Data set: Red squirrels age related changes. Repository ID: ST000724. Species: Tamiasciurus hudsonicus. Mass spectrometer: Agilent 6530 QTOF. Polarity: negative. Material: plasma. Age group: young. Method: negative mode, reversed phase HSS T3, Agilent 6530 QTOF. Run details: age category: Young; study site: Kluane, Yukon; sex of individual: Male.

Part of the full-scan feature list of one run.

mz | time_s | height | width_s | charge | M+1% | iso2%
345.156 | 884 | 1.8e3 | 11 | - | - | -
134.865 | 887 | 1.7e3 | 45 | - | - | -
299.057 | 888 | 2.3e3 | 7 | 1 | 24 | -
351.217 | 888 | 2.6e3 | 5 | 1 | 30 | -
289.070 | 888 | 2.0e3 | 5 | - | - | -
387.202 | 889 | 3.9e3 | 5 | 1 | 23 | -
425.181 | 889 | 1.6e3 | 10 | - | - | -
209.085 | 890 | 3.4e3 | 19 | - | - | -
349.202 | 890 | 2.2e3 | 5 | - | - | -
511.255 | 891 | 1.1e4 | 5 | 1 | 30 | -
411.203 | 891 | 1.6e3 | 6 | 1 | 31 | -
289.144 | 892 | 4.4e3 | 5 | 1 | 19 | -
525.240 | 893 | 1.5e3 | 7 | - | - | -
653.354 | 893 | 4.7e3 | 5 | 1 | 44 | 9
413.168 | 896 | 1.5e3 | 13 | - | - | -
233.094 | 898 | 2.5e3 | 18 | - | - | -
467.193 | 899 | 4.3e3 | 5 | 1 | 31 | -
130.945 | 899 | 3.0e3 | 7 | - | - | -
269.839 | 899 | 1.5e3 | 67 | - | - | -
171.102 | 900 | 2.3e3 | 8 | - | - | -
291.160 | 900 | 1.8e3 | 5 | 1 | 17 | -
387.202 | 901 | 6.5e3 | 6 | 1 | 27 | 8
511.255 | 902 | 8.9e3 | 6 | 1 | 33 | -
367.212 | 902 | 3.6e3 | 5 | 1 | 29 | -
345.157 | 903 | 2.0e3 | 7 | - | - | -
383.116 | 904 | 4.3e3 | 6 | 1 | 26 | -
237.111 | 905 | 5.7e3 | 5 | - | - | -
183.102 | 905 | 4.7e3 | 10 | 1 | 13 | -
197.119 | 906 | 2.1e3 | 6 | - | - | -
653.354 | 906 | 1.7e3 | 5 | 1 | 52 | -
383.195 | 906 | 2.0e3 | 4 | - | - | -
361.213 | 907 | 9.1e3 | 5 | 1 | 29 | 8
226.144 | 908 | 2.9e3 | 5 | 1 | 16 | -
242.947 | 908 | 1.6e3 | 38 | - | - | -
530.279 | 909 | 2.8e3 | 8 | 1 | 42 | 15
351.217 | 911 | 6.1e3 | 5 | 1 | 22 | 6
509.239 | 911 | 3.5e3 | 15 | - | - | -
427.196 | 911 | 1.9e3 | 6 | 1 | 32 | -
219.847 | 911 | 1.8e3 | 38 | - | - | -
251.097 | 912 | 2.6e3 | 15 | - | - | -
345.171 | 912 | 6.9e3 | 5 | 1 | 23 | -
359.186 | 912 | 2.9e3 | 7 | 1 | 24 | -
401.218 | 912 | 1.6e3 | 9 | - | - | -
229.144 | 913 | 8.1e3 | 6 | 1 | 15 | -
582.278 | 913 | 3.0e3 | 4 | - | - | -
614.292 | 913 | 2.4e3 | 4 | 1 | 34 | -
285.040 | 914 | 1.9e3 | 6 | - | - | -
329.169 | 914 | 1.9e3 | 4 | - | - | -
221.118 | 916 | 5.9e3 | 6 | 1 | 15 | -
190.928 | 916 | 1.9e3 | 124 | - | - | -
289.110 | 916 | 1.8e3 | 5 | - | - | -
187.133 | 917 | 2.5e3 | 5 | - | - | -
418.199 | 918 | 2.2e3 | 5 | 1 | 43 | 34
291.160 | 919 | 7.2e3 | 5 | 1 | 18 | -
193.087 | 919 | 2.5e3 | 6 | - | - | -
428.225 | 920 | 3.2e3 | 6 | 1 | 27 | -
396.215 | 920 | 2.6e3 | 6 | - | - | -
982.990 | 922 | 2.9e3 | 8 | - | - | -
329.161 | 922 | 4.7e3 | 6 | 1 | 20 | -
248.960 | 924 | 1.5e3 | 35 | - | - | -
399.194 | 926 | 2.4e3 | 5 | 1 | 29 | 35
409.220 | 927 | 2.4e3 | 6 | - | - | -
199.134 | 927 | 3.0e3 | 7 | 1 | 25 | 17
409.224 | 928 | 2.3e3 | 5 | - | - | -
349.201 | 928 | 3.8e3 | 7 | 1 | 25 | -
421.151 | 929 | 1.6e3 | 6 | 1 | 31 | -
359.078 | 929 | 2.0e3 | 12 | 1 | 25 | -
510.253 | 930 | 6.0e3 | 8 | 1 | 51 | -
521.203 | 930 | 2.0e3 | 4 | 1 | 29 | -
269.140 | 931 | 4.7e3 | 5 | 1 | 13 | -
251.093 | 931 | 2.4e3 | 9 | - | - | -
531.225 | 931 | 3.1e3 | 5 | 1 | 49 | -
367.212 | 931 | 1.9e3 | 5 | - | - | -
509.246 | 932 | 1.8e3 | 5 | - | - | -
329.145 | 932 | 1.6e3 | 4 | - | - | -
411.203 | 932 | 3.0e3 | 6 | 1 | 28 | -
528.289 | 933 | 2.5e3 | 5 | 1 | 39 | -
305.161 | 934 | 3.4e3 | 5 | 1 | 22 | -
271.155 | 934 | 1.7e3 | 5 | - | - | -
351.087 | 935 | 7.0e3 | 6 | 1 | 26 | -
512.264 | 935 | 1.7e3 | 16 | - | - | -
381.189 | 935 | 2.7e3 | 4 | 1 | 29 | 36
190.928 | 936 | 1.9e3 | 175 | - | - | -
391.212 | 936 | 5.4e3 | 5 | 1 | 24 | -
313.120 | 937 | 4.9e3 | 5 | 1 | 23 | -
173.118 | 937 | 1.0e4 | 6 | 1 | 10 | -
185.118 | 937 | 7.8e3 | 6 | 1 | 16 | -
269.839 | 937 | 1.6e3 | 62 | - | - | -
201.149 | 938 | 4.1e3 | 5 | - | - | -
359.186 | 939 | 3.7e3 | 9 | 1 | 30 | -
242.947 | 940 | 1.5e3 | 31 | - | - | -
523.254 | 941 | 2.6e3 | 9 | 1 | 35 | -
351.146 | 941 | 1.8e3 | 5 | - | - | -
467.192 | 943 | 2.8e3 | 5 | 1 | 31 | -
784.140 | 943 | 1.5e3 | 4 | 1 | 41 | -
249.111 | 943 | 1.9e3 | 5 | - | - | -
291.160 | 943 | 1.5e3 | 6 | - | - | -
569.201 | 945 | 2.9e3 | 5 | 1 | 32 | -
357.156 | 945 | 2.7e3 | 6 | 1 | 39 | -
441.177 | 946 | 3.5e3 | 5 | 1 | 29 | -
582.271 | 946 | 1.5e3 | 9 | - | - | -
375.229 | 946 | 9.6e3 | 5 | 1 | 26 | -
387.200 | 948 | 1.5e3 | 6 | - | - | -
313.119 | 948 | 7.1e3 | 9 | 1 | 19 | -
335.223 | 948 | 6.5e3 | 5 | 1 | 24 | -
401.215 | 949 | 1.9e3 | 12 | - | - | -
291.066 | 950 | 5.7e3 | 9 | 1 | 24 | -
427.198 | 950 | 2.5e3 | 6 | 1 | 26 | -
411.238 | 950 | 2.3e3 | 6 | 1 | 29 | -
317.161 | 951 | 2.4e3 | 5 | - | - | -
533.239 | 951 | 3.2e3 | 5 | 1 | 37 | -
784.141 | 951 | 1.7e3 | 4 | 1 | 48 | -
512.268 | 954 | 3.8e3 | 8 | - | - | -
207.931 | 954 | 1.5e3 | 19 | - | - | -
513.271 | 954 | 2.5e3 | 7 | - | - | -
242.944 | 955 | 1.6e3 | 7 | - | - | -
521.209 | 957 | 1.7e3 | 5 | - | - | -
351.216 | 958 | 1.6e3 | 6 | 1 | 27 | -
278.152 | 959 | 3.6e3 | 4 | - | - | -
310.163 | 960 | 4.0e3 | 5 | - | - | -
495.259 | 960 | 2.8e3 | 5 | 1 | 27 | 13
331.156 | 962 | 4.0e3 | 5 | 1 | 23 | -
349.202 | 962 | 3.2e3 | 7 | 1 | 28 | -
263.072 | 962 | 2.7e3 | 20 | - | - | -
381.225 | 962 | 1.6e3 | 7 | 1 | 32 | -
243.076 | 963 | 3.0e3 | 6 | 1 | 15 | 50
381.228 | 963 | 1.8e3 | 6 | 1 | 29 | -
227.130 | 963 | 2.9e3 | 5 | - | - | -
253.109 | 964 | 6.0e3 | 4 | - | - | -
497.275 | 964 | 3.4e3 | 5 | - | - | -
289.140 | 964 | 1.7e3 | 6 | - | - | -
317.068 | 965 | 2.0e3 | 6 | - | - | -
271.189 | 965 | 1.5e3 | 7 | 1 | 24 | -
213.147 | 968 | 1.9e3 | 6 | - | - | -
213.150 | 968 | 2.1e3 | 5 | - | - | -
567.185 | 969 | 3.0e3 | 5 | 1 | 37 | -
401.217 | 969 | 2.0e3 | 3 | - | - | -
512.266 | 970 | 3.1e3 | 8 | - | - | -
511.255 | 971 | 6.1e3 | 5 | - | - | -
427.197 | 972 | 5.6e3 | 6 | 1 | 26 | 15
497.276 | 972 | 5.8e3 | 5 | 1 | 34 | -
514.284 | 972 | 3.2e3 | 9 | 1 | 34 | 16
346.257 | 975 | 2.1e3 | 4 | - | - | -
381.196 | 976 | 1.9e3 | 6 | - | - | -
345.227 | 976 | 3.0e3 | 5 | - | - | -
495.258 | 976 | 1.8e3 | 7 | - | - | -
455.227 | 977 | 1.5e3 | 5 | - | - | -
401.217 | 977 | 3.6e3 | 7 | 1 | 25 | -
351.215 | 978 | 1.8e3 | 12 | 1 | 26 | -
272.185 | 978 | 1.5e3 | 7 | - | - | -
343.082 | 979 | 3.0e3 | 4 | 1 | 17 | -
367.214 | 980 | 1.9e3 | 8 | 1 | 27 | -
209.834 | 980 | 1.7e3 | 44 | - | - | -
242.946 | 980 | 1.5e3 | 30 | - | - | -
365.196 | 980 | 1.5e3 | 9 | - | - | -
491.301 | 981 | 7.9e3 | 5 | 1 | 29 | 7
329.230 | 981 | 2.0e3 | 11 | - | - | -
662.148 | 982 | 1.6e3 | 8 | 1 | 56 | -
571.217 | 983 | 5.1e3 | 5 | 1 | 31 | 9
775.679 | 984 | 3.8e3 | 5 | 1 | 20 | -
331.193 | 984 | 1.5e3 | 7 | - | - | -
509.244 | 985 | 3.3e3 | 4 | 1 | 31 | -
257.175 | 985 | 2.5e3 | 6 | 1 | 25 | -
221.843 | 987 | 1.5e3 | 41 | - | - | -
269.839 | 987 | 2.2e3 | 45 | - | - | -
265.851 | 987 | 1.7e3 | 51 | - | - | -
596.278 | 987 | 1.6e3 | 6 | 1 | 40 | -
379.212 | 988 | 4.4e3 | 5 | 1 | 27 | 12
369.186 | 988 | 3.3e3 | 4 | - | - | -
564.268 | 988 | 2.5e3 | 5 | 1 | 42 | 39
363.216 | 989 | 1.6e3 | 8 | - | - | -
493.243 | 989 | 1.9e3 | 6 | - | - | -
367.213 | 990 | 3.5e3 | 6 | 1 | 23 | -
219.847 | 990 | 1.9e3 | 65 | - | - | -
523.218 | 990 | 6.8e3 | 5 | 1 | 27 | -
535.254 | 990 | 4.6e3 | 5 | 1 | 34 | -
513.189 | 990 | 2.5e3 | 6 | 1 | 44 | 47
911.465 | 990 | 2.0e3 | 3 | 1 | 50 | -
187.134 | 992 | 9.3e3 | 5 | 1 | 13 | -
374.255 | 992 | 3.7e3 | 6 | - | - | -
415.199 | 992 | 3.1e3 | 6 | 1 | 24 | 14
309.171 | 993 | 2.3e3 | 5 | 1 | 26 | -
373.093 | 994 | 6.5e3 | 5 | 1 | 25 | 7
343.157 | 994 | 2.8e3 | 6 | 1 | 29 | -
514.285 | 996 | 1.1e4 | 8 | 1 | 33 | 12
337.203 | 996 | 1.6e3 | 6 | - | - | -
427.197 | 996 | 3.8e3 | 5 | 1 | 28 | -
431.173 | 998 | 2.3e3 | 4 | - | - | -
335.221 | 1000 | 1.7e3 | 6 | - | - | -
327.217 | 1001 | 1.6e3 | 16 | - | - | -
511.255 | 1001 | 1.5e3 | 6 | - | - | -
299.186 | 1002 | 4.1e3 | 5 | 1 | 20 | -
134.865 | 1003 | 2.1e3 | 126 | - | - | -
229.144 | 1003 | 7.8e3 | 4 | 1 | 17 | -
211.134 | 1003 | 1.8e3 | 5 | - | - | -
242.949 | 1003 | 1.8e3 | 4 | - | - | -
267.114 | 1004 | 1.5e3 | 6 | - | - | -
239.129 | 1004 | 3.2e3 | 6 | 1 | 17 | -
365.230 | 1004 | 2.3e3 | 4 | 1 | 29 | -
248.960 | 1006 | 1.7e3 | 135 | - | - | -
231.160 | 1007 | 2.4e3 | 4 | - | - | -
134.891 | 1007 | 1.8e3 | 52 | - | - | -
505.189 | 1007 | 1.6e3 | 6 | 1 | 42 | -
242.945 | 1008 | 1.6e3 | 23 | - | - | -
637.358 | 1009 | 5.3e3 | 4 | 1 | 43 | 13
345.228 | 1009 | 2.7e3 | 5 | 1 | 21 | -
547.220 | 1011 | 7.3e3 | 5 | 1 | 29 | 10
509.269 | 1011 | 1.6e3 | 14 | - | - | -
349.203 | 1012 | 2.4e3 | 11 | 1 | 21 | -
578.274 | 1012 | 1.7e3 | 4 | 1 | 48 | -
255.160 | 1012 | 8.1e3 | 5 | 1 | 20 | -
257.174 | 1012 | 2.1e3 | 4 | 1 | 17 | -
391.194 | 1013 | 1.6e3 | 5 | - | - | -
334.209 | 1013 | 1.7e3 | 9 | - | - | -
401.198 | 1013 | 1.6e3 | 7 | - | - | -
333.207 | 1014 | 6.6e3 | 9 | 1 | 20 | 11
299.056 | 1014 | 5.1e3 | 4 | 1 | 20 | -
455.228 | 1015 | 9.2e3 | 5 | 1 | 30 | 8
653.354 | 1015 | 1.5e3 | 5 | 1 | 44 | -
365.210 | 1017 | 4.7e3 | 5 | 1 | 29 | 44
397.221 | 1017 | 4.1e3 | 5 | 1 | 27 | 16
387.193 | 1017 | 2.0e3 | 5 | 1 | 39 | 38
221.946 | 1018 | 2.6e3 | 299 | - | - | -
401.137 | 1019 | 4.2e3 | 5 | 1 | 17 | -
687.358 | 1020 | 3.8e3 | 4 | 1 | 41 | -
379.155 | 1020 | 3.7e3 | 6 | 1 | 26 | 37
479.151 | 1020 | 2.5e3 | 5 | 1 | 27 | -
265.852 | 1020 | 1.5e3 | 42 | - | - | -
411.165 | 1020 | 1.0e4 | 5 | 1 | 23 | -
530.279 | 1020 | 4.1e3 | 8 | 1 | 37 | 11
412.167 | 1021 | 2.2e3 | 5 | - | - | -
231.160 | 1021 | 2.0e3 | 4 | - | - | -
511.261 | 1021 | 1.6e3 | 9 | 1 | 49 | -
330.179 | 1022 | 2.8e3 | 4 | - | - | -
509.272 | 1023 | 2.5e3 | 33 | 1 | 37 | -
335.222 | 1024 | 6.3e3 | 5 | 1 | 22 | -
637.358 | 1024 | 1.8e3 | 5 | 1 | 40 | -
327.217 | 1024 | 4.8e3 | 14 | 1 | 28 | -
285.207 | 1026 | 3.0e3 | 5 | 1 | 20 | -
413.217 | 1026 | 2.2e3 | 6 | 1 | 27 | -
185.118 | 1027 | 8.2e3 | 9 | 1 | 15 | -
239.129 | 1027 | 3.9e3 | 5 | - | - | -
495.263 | 1027 | 1.9e3 | 11 | - | - | -
351.216 | 1027 | 1.5e3 | 16 | - | - | -
493.245 | 1029 | 4.8e3 | 5 | 1 | 32 | -
219.850 | 1029 | 1.6e3 | 2 | - | - | -
550.323 | 1029 | 1.9e3 | 5 | 1 | 35 | -
333.207 | 1030 | 3.9e3 | 7 | - | - | -
387.194 | 1030 | 2.0e3 | 10 | - | - | -
217.865 | 1030 | 1.5e3 | 54 | - | - | -
365.208 | 1031 | 4.3e3 | 7 | 1 | 26 | -
345.214 | 1031 | 1.7e3 | 6 | 1 | 32 | -
625.360 | 1031 | 1.5e3 | 6 | 1 | 40 | -
331.242 | 1032 | 3.2e3 | 6 | - | - | -
561.235 | 1032 | 3.7e3 | 5 | 1 | 39 | -
295.113 | 1032 | 1.6e3 | 4 | - | - | -
215.165 | 1034 | 9.0e3 | 5 | 1 | 14 | -
323.184 | 1034 | 3.2e3 | 5 | 1 | 15 | -
463.203 | 1034 | 1.7e3 | 6 | 1 | 30 | -
273.150 | 1035 | 6.3e3 | 5 | - | - | -
359.175 | 1035 | 1.9e3 | 10 | - | - | -
341.138 | 1035 | 1.7e3 | 6 | - | - | -
351.217 | 1036 | 2.2e3 | 6 | 1 | 27 | -
512.269 | 1037 | 5.9e3 | 9 | - | - | -
651.338 | 1037 | 1.6e3 | 6 | 1 | 52 | -
331.191 | 1038 | 6.7e3 | 3 | 1 | 21 | -
319.175 | 1038 | 3.0e3 | 6 | - | - | -
514.282 | 1038 | 3.3e3 | 9 | - | - | -
389.090 | 1039 | 2.7e3 | 13 | 1 | 24 | -
498.289 | 1039 | 3.6e3 | 10 | 1 | 35 | -
513.272 | 1039 | 2.4e3 | 10 | - | - | -
134.892 | 1040 | 1.8e3 | 26 | - | - | -
213.150 | 1040 | 2.4e3 | 5 | - | - | -
347.188 | 1040 | 2.3e3 | 5 | - | - | -
102.956 | 1041 | 2.1e3 | 312 | - | - | -
255.079 | 1041 | 2.1e3 | 5 | - | - | -
242.946 | 1041 | 1.6e3 | 33 | - | - | -
367.210 | 1042 | 1.9e3 | 7 | - | - | -
269.839 | 1043 | 1.6e3 | 22 | - | - | -
134.888 | 1043 | 1.7e3 | 6 | - | - | -
397.222 | 1044 | 2.9e3 | 8 | - | - | -
271.835 | 1044 | 1.5e3 | 110 | - | - | -
330.237 | 1044 | 3.9e3 | 9 | - | - | -
676.338 | 1044 | 3.3e3 | 16 | - | - | -
443.228 | 1044 | 1.8e3 | 5 | 1 | 25 | -
365.205 | 1045 | 2.6e3 | 11 | - | - | -
403.248 | 1046 | 2.1e3 | 7 | - | - | -
279.867 | 1046 | 1.5e3 | 116 | - | - | -
335.223 | 1046 | 5.2e3 | 5 | 1 | 25 | -
231.161 | 1046 | 1.7e3 | 3 | 1 | 22 | -
344.655 | 1047 | 4.8e3 | 15 | 2 | 49 | -
690.317 | 1048 | 1.0e4 | 16 | 1 | 36 | 15
309.170 | 1048 | 9.5e3 | 5 | 1 | 25 | -
349.203 | 1048 | 2.0e3 | 21 | - | - | -
359.175 | 1048 | 1.9e3 | 13 | - | - | -
245.092 | 1049 | 3.7e3 | 6 | - | - | -
223.111 | 1049 | 1.6e3 | 5 | - | - | -
323.108 | 1049 | 1.5e3 | 6 | - | - | -
255.122 | 1050 | 8.4e3 | 5 | 1 | 15 | -
413.218 | 1050 | 1.8e3 | 9 | 1 | 28 | -
223.109 | 1050 | 1.6e3 | 5 | - | - | -
185.118 | 1050 | 1.5e3 | 5 | - | - | -
345.173 | 1053 | 2.0e3 | 6 | - | - | -
333.207 | 1053 | 8.4e3 | 5 | 1 | 23 | -
411.202 | 1054 | 1.8e3 | 3 | - | - | -
293.175 | 1054 | 7.7e3 | 5 | 1 | 21 | -
456.258 | 1056 | 3.1e3 | 5 | 1 | 24 | -
424.246 | 1056 | 2.6e3 | 5 | - | - | -
446.229 | 1057 | 1.8e3 | 6 | 1 | 43 | 52
323.198 | 1057 | 1.8e3 | 11 | - | - | -
345.178 | 1057 | 1.6e3 | 5 | 1 | 21 | -
242.948 | 1057 | 1.5e3 | 6 | - | - | -
355.209 | 1058 | 2.3e3 | 10 | 1 | 39 | -
266.979 | 1059 | 2.1e3 | 5 | - | - | -
498.289 | 1059 | 3.4e3 | 12 | - | - | -
415.215 | 1060 | 3.3e3 | 5 | 1 | 24 | 27
264.982 | 1060 | 2.6e3 | 6 | - | - | -
413.216 | 1060 | 2.1e3 | 6 | 1 | 31 | -
541.338 | 1060 | 1.9e3 | 5 | 1 | 31 | -
242.945 | 1060 | 1.6e3 | 25 | - | - | -
555.222 | 1061 | 2.6e3 | 5 | 1 | 38 | -
259.191 | 1062 | 2.5e3 | 6 | 1 | 19 | -
495.260 | 1064 | 1.1e4 | 5 | 1 | 32 | 8
134.864 | 1065 | 1.5e3 | 65 | - | - | -
313.202 | 1066 | 1.6e3 | 6 | - | - | -
309.172 | 1066 | 5.0e3 | 5 | - | - | -
313.072 | 1066 | 1.7e3 | 6 | - | - | -
317.138 | 1067 | 2.0e3 | 5 | - | - | -
491.230 | 1067 | 1.8e3 | 4 | - | - | -
563.250 | 1068 | 4.2e3 | 5 | 1 | 42 | 9
414.233 | 1068 | 2.8e3 | 5 | - | - | -
331.193 | 1068 | 5.7e3 | 6 | 1 | 24 | -
321.207 | 1069 | 2.5e3 | 5 | 1 | 31 | -
351.217 | 1069 | 8.5e3 | 6 | 1 | 24 | -
620.324 | 1070 | 1.6e3 | 5 | 1 | 40 | -
243.159 | 1070 | 1.5e3 | 5 | - | - | -
293.176 | 1070 | 5.3e3 | 6 | 1 | 21 | -
265.144 | 1071 | 1.6e3 | 6 | - | - | -
325.198 | 1071 | 1.5e3 | 5 | - | - | -
491.300 | 1071 | 4.0e3 | 4 | 1 | 28 | -
217.865 | 1071 | 1.5e3 | 25 | - | - | -
401.199 | 1072 | 3.0e3 | 8 | - | - | -
495.260 | 1075 | 5.4e3 | 6 | 1 | 36 | -
329.233 | 1075 | 4.2e3 | 9 | 1 | 25 | -
365.231 | 1076 | 4.4e3 | 18 | 1 | 27 | -
594.306 | 1076 | 2.7e3 | 4 | 1 | 35 | -
345.160 | 1076 | 1.6e3 | 10 | - | - | -
627.206 | 1076 | 1.8e3 | 6 | 1 | 37 | -
403.248 | 1077 | 3.3e3 | 4 | 1 | 29 | -
512.269 | 1078 | 2.4e3 | 15 | 1 | 34 | -
164.927 | 1078 | 2.0e3 | 441 | - | - | -
349.202 | 1079 | 5.3e3 | 7 | 1 | 26 | -
627.373 | 1079 | 4.4e3 | 5 | 1 | 39 | 10
411.238 | 1079 | 2.6e3 | 21 | - | - | -
395.209 | 1080 | 3.4e3 | 6 | - | - | -
295.155 | 1081 | 2.8e3 | 5 | - | - | -
242.948 | 1081 | 1.7e3 | 7 | - | - | -
531.309 | 1082 | 4.2e3 | 5 | 1 | 28 | 37
381.193 | 1082 | 4.2e3 | 5 | 1 | 28 | -
620.323 | 1082 | 1.6e3 | 4 | 1 | 36 | 20
361.203 | 1083 | 1.7e3 | 6 | 1 | 27 | -
242.945 | 1084 | 1.6e3 | 6 | - | - | -
350.104 | 1084 | 2.5e3 | 5 | 1 | 23 | -
341.197 | 1085 | 2.9e3 | 5 | - | - | -
594.305 | 1085 | 2.8e3 | 5 | 1 | 30 | -
174.956 | 1086 | 6.7e3 | 450 | - | - | -
327.217 | 1086 | 5.3e3 | 6 | 1 | 24 | -
525.343 | 1086 | 2.2e3 | 6 | - | - | -
564.339 | 1087 | 5.8e3 | 6 | 1 | 33 | 10
265.142 | 1087 | 2.5e3 | 5 | - | - | -
259.191 | 1088 | 3.1e3 | 7 | - | - | -
215.164 | 1088 | 1.5e3 | 6 | - | - | -
257.176 | 1089 | 3.3e3 | 5 | - | - | -
596.320 | 1089 | 1.7e3 | 5 | 1 | 41 | -
173.926 | 1090 | 1.5e3 | 26 | - | - | -
329.233 | 1090 | 5.5e3 | 8 | 1 | 20 | -
351.214 | 1090 | 1.7e3 | 9 | - | - | -
371.187 | 1091 | 1.5e3 | 4 | - | - | -
530.279 | 1092 | 4.0e3 | 10 | 1 | 33 | 15
180.973 | 1092 | 2.4e3 | 285 | - | - | -
201.149 | 1092 | 1.7e3 | 5 | - | - | -
345.161 | 1093 | 2.3e3 | 18 | - | - | -
411.204 | 1093 | 1.8e3 | 5 | - | - | -
279.868 | 1093 | 1.5e3 | 6 | - | - | -
399.179 | 1095 | 1.6e3 | 5 | 1 | 33 | -
692.140 | 1096 | 3.5e3 | 6 | 1 | 53 | 20
285.126 | 1096 | 6.6e3 | 15 | 1 | 18 | -
493.246 | 1096 | 2.1e3 | 7 | 1 | 34 | -
242.947 | 1096 | 1.6e3 | 16 | - | - | -
449.183 | 1097 | 2.6e3 | 5 | 1 | 28 | -
692.319 | 1097 | 1.5e3 | 55 | - | - | -
213.149 | 1098 | 4.9e3 | 5 | 1 | 12 | -
331.246 | 1098 | 2.9e3 | 4 | - | - | -
401.197 | 1098 | 2.6e3 | 8 | - | - | -
255.159 | 1098 | 1.7e3 | 5 | - | - | -
423.274 | 1099 | 2.5e3 | 5 | 1 | 40 | -
471.199 | 1100 | 3.1e3 | 5 | 1 | 29 | -
403.210 | 1100 | 1.0e4 | 5 | 1 | 28 | -
671.453 | 1100 | 7.2e3 | 4 | 1 | 48 | 13
371.199 | 1100 | 5.8e3 | 5 | 1 | 21 | 42
